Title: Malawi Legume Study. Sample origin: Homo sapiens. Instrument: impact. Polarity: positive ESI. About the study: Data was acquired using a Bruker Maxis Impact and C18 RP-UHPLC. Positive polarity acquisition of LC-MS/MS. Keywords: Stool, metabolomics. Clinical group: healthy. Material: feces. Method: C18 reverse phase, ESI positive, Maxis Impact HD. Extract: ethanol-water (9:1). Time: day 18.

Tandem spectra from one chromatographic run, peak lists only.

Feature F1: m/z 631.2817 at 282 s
80.0559|10;89.0605|18;133.0835|15;140.0683|93;224.0602|13;243.1467|11;254.0680|19;254.8121|11;256.9850|13;258.0659|15;311.2137|11;329.1098|16;331.9511|11;341.1218|12;345.1103|16;345.1413|12;347.1270|24;363.1192|13;365.1348|16;367.3215|15;378.0760|12;383.1221|11;400.1311|17;407.4083|11;412.6722|16;415.1589|16;450.0669|11;459.3314|12;463.7961|11;466.0021|10;502.0259|14;508.1987|14;531.2753|12;550.6939|15;617.3428|16;631.2822|100

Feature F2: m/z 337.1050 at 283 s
81.0347|4;120.0795|6;122.8939|4;124.0682|5;125.0812|4;127.0224|4;134.0932|3;154.9450|3;160.0353|3;166.0897|5;180.1015|26;181.1062|5;204.0335|4;214.0745|3;222.0427|6;223.0524|3;232.8274|4;240.0570|13;258.0599|3;259.1816|3;265.0373|3;278.0612|3;301.1763|5;303.1716|22;304.1773|11;315.1450|3;316.1440|20;317.1396|3;320.1570|4;324.1499|4;325.6892|3;329.1166|6;329.6769|3;331.2054|4;335.1978|6;337.1054|100

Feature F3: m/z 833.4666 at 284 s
86.0947|5;89.0602|4;177.1089|6;197.0172|4;205.0705|5;227.1387|6;249.0808|5;330.9664|5;343.0481|5;343.2045|4;351.0060|4;361.1429|7;363.0833|5;408.0009|5;416.9382|6;464.9725|5;482.9895|4;504.7049|5;520.2852|4;563.2689|5;567.5592|5;581.0488|7;584.1285|5;585.6973|5;617.1328|4;679.2543|6;690.2979|4;706.9056|4;722.1622|4;759.0105|4;766.7379|7;775.2536|4;794.2593|6;816.6518|7;830.0248|6;833.4683|100

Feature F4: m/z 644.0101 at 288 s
89.0598|21;115.9581|8;124.0823|9;133.0705|10;133.0893|9;151.0685|9;165.0701|10;168.1079|7;219.1177|10;220.0235|7;234.1410|7;273.1587|9;278.9444|8;284.1821|7;285.1232|7;288.0840|8;359.2061|7;363.3000|7;368.9662|11;371.2076|7;421.8627|7;459.3172|7;469.1783|8;544.7275|9;545.3700|9;559.3497|7;564.0656|8;567.4495|10;574.0783|7;580.9863|12;619.9301|8;621.6779|7;639.0734|10;642.1785|9;642.3649|9;644.0090|100

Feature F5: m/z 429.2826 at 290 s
80.9476|7;124.9907|6;134.0686|5;145.1028|5;147.0791|7;152.0701|10;153.0633|5;159.0986|6;159.9091|7;160.1255|6;176.9377|5;182.9290|5;189.0124|7;211.1496|9;224.8932|7;251.0763|5;265.2006|6;279.1693|8;287.0105|7;294.1401|11;298.8566|5;303.8949|4;308.8939|4;336.1367|5;342.0735|6;351.0172|9;355.0145|5;360.9524|8;370.2758|8;413.2931|6;415.2999|6;419.2137|14;419.7679|7;421.0440|8;427.1320|5;429.2827|100

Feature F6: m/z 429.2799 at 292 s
84.9600|5;94.0867|6;107.0882|5;113.0940|6;119.0878|6;121.0239|7;123.1145|8;133.9689|7;141.0694|7;159.1184|6;200.1536|6;228.0952|6;236.9859|6;239.0830|9;243.2123|6;253.0910|5;260.9963|5;263.9594|6;270.9369|8;280.8932|5;288.9154|7;299.2045|5;311.9400|5;322.6675|9;327.6775|7;339.1971|6;364.0853|6;367.2999|8;367.4232|6;382.9385|10;411.2823|6;413.2976|21;415.3282|6;419.7314|6;427.2984|5;429.2863|100

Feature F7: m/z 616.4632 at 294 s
102.0704|20;117.0905|100;133.0655|20;190.9661|24;204.9731|24;226.9609|22;227.9210|23;243.9379|49;244.9237|22;245.9359|67;246.9228|65;247.9341|60;254.9274|39;267.9440|41;287.9456|49;289.9443|37;290.9291|42;291.2206|20;329.9532|20;349.9642|30;351.9578|22;358.0627|20;373.0066|24;383.3370|40;393.9735|29;433.9937|22;457.9813|24;473.9912|22;475.9998|34;531.0085|20;539.5220|21;540.0034|41;558.0120|22;599.4316|61;600.4361|36;616.4552|56

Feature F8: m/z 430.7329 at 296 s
79.0538|6;98.9747|7;111.0797|6;115.0405|26;121.0608|7;133.0971|7;137.0936|7;145.0500|6;155.0004|7;159.0004|12;160.1263|9;171.1386|11;236.8920|10;239.1805|6;249.0265|6;253.0971|7;275.0330|7;319.6896|8;322.8450|7;325.0649|13;332.1486|7;338.8808|7;342.0730|10;361.0032|7;361.9104|8;387.0665|6;398.8257|7;405.0963|7;410.2146|8;410.2944|8;410.7210|9;411.2173|9;413.3008|9;419.2235|100;419.7144|28;420.2224|22

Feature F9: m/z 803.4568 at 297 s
136.9170|2;150.0682|2;156.9891|2;184.0697|2;190.9884|2;207.0091|2;232.9774|2;237.1404|2;251.1380|2;261.1260|2;266.8994|1;311.0363|2;329.0867|2;330.0896|2;333.0147|1;390.8115|2;393.1562|2;457.3323|2;457.9081|1;469.5005|1;493.2508|2;553.6423|2;597.4469|2;610.6436|2;622.0281|2;644.0456|2;646.3441|2;658.0321|2;674.1125|2;687.0052|2;734.0278|2;752.0108|2;769.9551|2;773.7998|2;791.9699|2;803.4551|100

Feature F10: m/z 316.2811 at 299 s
111.1143|7;145.0985|6;149.0597|100;151.1111|5;157.1236|6;175.0070|6;189.9643|6;193.1639|6;199.0631|6;207.9019|5;209.0469|6;216.0710|6;217.1643|6;218.0952|8;222.0447|6;226.0988|10;246.1458|8;254.9058|8;256.1183|5;257.1594|6;261.7659|7;268.8991|10;271.1033|7;279.2365|5;292.9625|5;298.0247|7;298.2881|8;306.1891|6;306.9663|5;310.9510|5;314.1851|5;314.2765|6;316.2787|36

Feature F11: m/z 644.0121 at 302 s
89.0468|6;124.0799|15;146.0903|6;207.1111|8;229.1923|5;242.9487|6;251.0775|6;264.0604|5;271.2206|11;293.9755|5;342.8926|6;350.8657|8;355.9464|9;429.2433|6;432.2011|6;465.2341|5;465.5555|6;468.3669|6;479.0724|5;480.2592|5;493.2141|5;562.1536|8;569.1182|5;577.0138|5;582.0125|9;588.2625|5;605.2393|5;609.2743|5;609.4313|5;617.8784|9;622.0365|6;624.1502|5;639.3759|18;641.3080|9;642.4164|5;644.0081|100

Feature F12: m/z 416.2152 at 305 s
79.0524|6;95.0503|4;103.0539|2;105.0060|2;107.0841|5;117.0681|3;119.0856|100;120.0893|7;129.0535|2;130.0579|2;133.0630|2;135.0815|11;136.0845|2;147.0650|4;159.1175|2;173.0085|2;193.0026|2;198.0377|3;199.1217|3;218.0455|2;245.0653|2;254.8829|2;255.0621|5;277.2097|2;282.1394|3;290.1161|3;303.0916|3;356.7943|3;361.3253|4;383.8927|2;384.9299|2;395.6585|2;412.1388|2
